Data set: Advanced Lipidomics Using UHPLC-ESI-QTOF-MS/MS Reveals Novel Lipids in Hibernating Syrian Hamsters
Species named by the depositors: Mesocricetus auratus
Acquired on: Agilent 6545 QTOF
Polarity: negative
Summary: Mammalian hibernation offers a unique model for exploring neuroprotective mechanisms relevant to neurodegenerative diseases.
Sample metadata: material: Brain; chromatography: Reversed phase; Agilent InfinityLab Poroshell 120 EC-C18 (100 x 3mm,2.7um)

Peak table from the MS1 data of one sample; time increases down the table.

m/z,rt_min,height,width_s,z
387.2816,2.88,8.6e2,13,-
620.3572,2.88,7.1e2,9,-
546.2811,2.90,1.4e3,5,-
329.2477,2.90,1.3e3,4,-
621.3420,2.90,1.2e3,5,1
628.2845,2.90,5.9e2,5,-
468.2811,2.90,5.0e2,12,-
180.9396,2.90,4.3e2,26,-
606.3423,2.90,4.3e2,11,-
341.3057,2.92,1.6e3,5,-
433.2728,2.92,1.6e3,4,-
602.3470,2.93,9.9e2,4,1
534.3196,2.95,2.2e3,5,-
525.3537,2.95,1.2e3,4,-
110.0073,2.95,7.0e2,29,-
340.2850,2.95,6.0e2,4,-
576.3666,2.97,2.6e3,5,1
415.3209,2.97,2.0e3,6,1
622.3707,2.97,1.4e3,5,1
277.2157,2.97,6.2e2,5,-
96.9597,2.97,6.0e2,15,-
358.2506,2.97,5.4e2,72,-
423.3111,2.99,2.2e3,22,1
431.3131,2.99,9.0e2,11,-
718.4272,2.99,5.0e2,4,-
408.3117,3.00,1.1e3,6,-
135.0306,3.00,5.4e2,10,-
680.3913,3.00,4.6e2,8,-
725.3891,3.00,4.4e2,4,-
269.2121,3.02,8.0e2,44,-
512.3536,3.02,6.9e2,70,-
522.3180,3.04,1.1e3,4,-
389.3047,3.04,1.0e3,4,-
451.3297,3.04,8.2e2,38,-
634.3706,3.04,6.4e2,15,-
692.4497,3.04,6.3e2,4,-
151.0263,3.04,5.8e2,4,-
507.3321,3.04,4.9e2,8,-
313.2739,3.06,7.0e2,6,-
504.3087,3.06,5.0e2,11,-
